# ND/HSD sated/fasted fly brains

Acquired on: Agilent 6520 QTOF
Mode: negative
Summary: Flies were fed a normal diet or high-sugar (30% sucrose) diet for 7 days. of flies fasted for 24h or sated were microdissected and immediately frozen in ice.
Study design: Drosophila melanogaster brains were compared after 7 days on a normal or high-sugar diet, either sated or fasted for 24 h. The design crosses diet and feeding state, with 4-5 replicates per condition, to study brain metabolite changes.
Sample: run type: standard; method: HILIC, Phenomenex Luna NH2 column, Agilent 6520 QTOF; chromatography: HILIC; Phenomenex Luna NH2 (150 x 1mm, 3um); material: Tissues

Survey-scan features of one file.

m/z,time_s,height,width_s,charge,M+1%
215.912,1102,5.6e2,19,-,-
424.856,1103,7.8e2,33,-,-
432.836,1103,5.8e2,9,-,-
520.844,1103,5.7e2,56,-,-
346.877,1104,1.2e3,27,-,-
312.984,1105,5.3e2,11,-,-
173.078,1106,8.1e2,17,-,-
413.825,1107,8.8e2,63,-,-
295.893,1107,7.3e2,19,-,-
276.882,1108,8.2e2,31,-,-
270.935,1108,8.1e2,18,-,-
968.007,1108,6.3e2,7,-,-
193.054,1109,5.9e2,19,-,-
312.981,1109,5.8e2,10,-,-
211.928,1110,5.9e2,13,-,-
255.231,1111,1.4e3,13,-,-
177.039,1111,6.1e2,20,-,-
448.843,1111,5.4e2,9,-,-
235.921,1112,7.2e2,12,-,-
368.880,1113,6.1e2,11,-,-
353.857,1114,1.2e3,69,-,-
350.866,1114,5.4e2,12,-,-
354.855,1117,1.2e3,36,-,-
268.901,1117,9.9e2,85,-,-
440.871,1117,6.6e2,17,-,-
628.745,1117,5.6e2,30,-,-
194.934,1119,9.1e2,13,-,-
141.016,1119,8.8e2,8,-,-
283.262,1119,8.5e2,12,-,-
259.923,1119,7.5e2,20,-,-
706.990,1119,5.1e2,10,-,-
325.022,1120,8.5e2,17,-,-
192.069,1120,6.0e2,28,-,-
270.892,1121,8.6e2,14,-,-
413.821,1121,7.6e2,7,-,-
285.096,1121,6.6e2,14,-,-
807.993,1121,5.4e2,30,-,-
432.834,1122,5.8e2,10,-,-
209.934,1123,1.2e3,58,-,-
152.930,1123,1.1e3,16,-,-
186.972,1123,8.8e2,31,-,-
260.919,1123,6.8e2,26,-,-
594.771,1123,6.7e2,16,-,-
253.017,1124,6.7e2,6,-,-
368.885,1124,6.3e2,16,-,-
227.201,1124,5.3e2,5,-,-
259.922,1125,8.5e2,19,-,-
257.925,1126,9.1e2,24,-,-
413.826,1126,9.0e2,11,-,-
367.886,1126,7.6e2,26,-,-
289.909,1127,1.3e3,59,-,-
290.907,1127,1.1e3,23,-,-
983.996,1127,9.7e2,215,-,-
275.881,1127,8.3e2,87,-,-
492.800,1129,6.6e2,33,-,-
192.907,1130,6.0e2,4,-,-
174.057,1131,7.1e2,21,-,-
253.019,1131,6.5e2,11,-,-
208.069,1132,8.1e2,12,-,-
440.874,1132,7.8e2,13,-,-
552.817,1133,1.4e3,10,1,48
612.786,1133,7.5e2,26,-,-
399.861,1133,5.6e2,12,-,-
537.801,1133,5.3e2,12,-,-
672.752,1133,5.2e2,11,-,-
594.776,1134,1.2e3,13,1,56
533.813,1134,9.9e2,11,-,-
518.847,1134,9.8e2,18,-,-
311.020,1134,8.9e2,7,-,-
195.038,1134,8.1e2,14,-,-
171.138,1134,7.9e2,8,-,-
270.936,1134,7.7e2,9,-,-
337.971,1134,7.1e2,5,-,-
159.115,1134,7.0e2,5,-,-
115.077,1134,6.9e2,11,-,-
408.885,1134,6.0e2,9,-,-
577.821,1134,5.0e2,16,-,-
195.035,1135,8.8e2,9,-,-
283.026,1135,8.2e2,9,-,-
455.835,1135,7.1e2,15,-,-
659.066,1135,6.9e2,6,-,-
289.985,1135,6.7e2,9,-,-
215.071,1135,5.8e2,6,-,-
502.997,1136,1.2e3,7,-,-
333.027,1136,8.5e2,10,-,-
435.080,1136,6.5e2,11,-,-
275.106,1136,5.5e2,12,-,-
638.784,1136,5.3e2,21,-,-
500.843,1136,5.3e2,17,-,-
315.181,1137,8.1e2,6,-,-
431.225,1137,7.8e2,8,-,-
176.046,1138,1.2e3,72,-,-
315.040,1138,9.2e2,7,-,-
283.265,1138,8.6e2,57,-,-
273.077,1138,6.1e2,12,-,-
212.923,1138,5.7e2,27,-,-
198.955,1138,5.3e2,19,-,-
656.794,1138,5.3e2,14,-,-
578.817,1139,1.0e3,11,-,-
491.801,1139,7.6e2,45,-,-
350.862,1139,7.1e2,9,-,-
330.908,1139,6.9e2,8,-,-
270.883,1139,6.9e2,9,-,-
399.100,1140,9.8e2,5,-,-
116.962,1140,9.5e2,10,-,-
155.060,1140,7.5e2,50,-,-
285.099,1140,5.8e2,4,-,-
365.983,1140,5.1e2,7,-,-
176.897,1141,1.1e3,9,-,-
343.207,1141,6.5e2,10,-,-
173.113,1141,5.9e2,15,-,-
177.043,1142,1.1e3,8,-,-
186.976,1142,9.8e2,13,-,-
122.033,1142,7.9e2,6,-,-
166.026,1142,7.4e2,7,-,-
122.047,1145,7.1e2,7,-,-
136.037,1146,1.1e3,10,-,-
152.946,1146,8.6e2,7,-,-
147.045,1146,6.3e2,7,-,-
111.022,1146,5.1e2,8,-,-
187.112,1147,1.2e3,7,-,-
192.919,1147,7.0e2,8,-,-
504.904,1147,5.4e2,6,-,-
572.090,1148,1.2e3,12,-,-
691.986,1148,9.6e2,10,-,-
408.910,1148,6.3e2,5,-,-
283.276,1149,9.1e2,7,-,-
293.902,1149,8.8e2,7,-,-
238.003,1149,8.6e2,11,-,-
274.891,1149,8.5e2,7,-,-
233.934,1149,7.2e2,6,-,-
312.915,1149,6.6e2,11,-,-
310.005,1149,5.0e2,6,-,-
391.991,1150,6.5e2,8,-,-
77.053,1150,5.6e2,7,-,-
138.947,1150,5.4e2,6,-,-
239.004,1151,1.1e3,6,-,-
176.059,1151,9.9e2,10,-,-
240.020,1151,8.9e2,10,-,-
153.003,1151,8.4e2,10,-,-
315.975,1152,9.8e2,8,-,-
152.941,1152,7.2e2,7,-,-
446.939,1152,6.8e2,8,-,-
292.096,1153,1.3e3,6,-,-
522.108,1153,1.0e3,9,-,-
143.121,1153,8.9e2,10,-,-
116.971,1153,7.8e2,7,-,-
523.110,1153,6.2e2,4,-,-
191.031,1153,6.1e2,6,-,-
448.998,1154,1.4e3,8,-,-
538.978,1154,1.3e3,4,-,-
239.000,1154,8.7e2,8,-,-
474.952,1154,7.3e2,4,-,-
122.041,1154,7.2e2,7,-,-
483.928,1154,5.6e2,8,-,-
429.023,1155,1.3e3,6,-,-
442.992,1155,1.2e3,7,-,-
479.011,1155,1.1e3,9,-,-
498.993,1155,1.1e3,11,-,-
344.025,1155,1.1e3,7,-,-
358.959,1155,1.0e3,7,-,-
271.977,1155,1.0e3,10,-,-
585.081,1155,1.0e3,4,-,-
193.048,1155,9.8e2,6,-,-
557.001,1155,9.5e2,9,-,-
440.978,1155,6.6e2,10,-,-
514.957,1156,1.4e3,8,-,-
334.954,1156,1.4e3,10,-,-
290.947,1156,1.2e3,10,-,-
347.007,1156,1.1e3,10,-,-
480.971,1156,1.1e3,12,-,-
406.936,1156,1.1e3,5,-,-
544.948,1156,9.7e2,7,-,-
590.969,1156,8.7e2,8,-,-
438.991,1156,8.2e2,6,-,-
609.023,1156,8.1e2,8,-,-
558.940,1156,8.1e2,9,-,-
463.952,1156,7.2e2,13,-,-
600.948,1156,6.8e2,9,-,-
968.002,1156,6.4e2,46,-,-
587.010,1157,1.2e3,6,-,-
581.125,1157,1.0e3,9,-,-
530.966,1157,1.0e3,9,-,-
526.959,1157,9.3e2,12,-,-
152.998,1157,9.0e2,8,-,-
602.963,1157,8.5e2,6,-,-
197.010,1157,7.1e2,9,-,-
580.045,1157,6.9e2,5,-,-
470.974,1157,5.9e2,9,-,-
416.271,1157,5.5e2,15,-,-
582.929,1157,5.3e2,7,-,-
445.989,1158,1.3e3,7,-,-
588.948,1158,1.3e3,7,-,-
474.947,1158,1.2e3,7,-,-
570.939,1158,1.2e3,11,-,-
510.964,1158,1.1e3,9,-,-
223.047,1158,1.1e3,11,-,-
572.992,1158,1.1e3,6,-,-
354.961,1158,9.6e2,10,-,-
210.924,1158,8.9e2,7,-,-
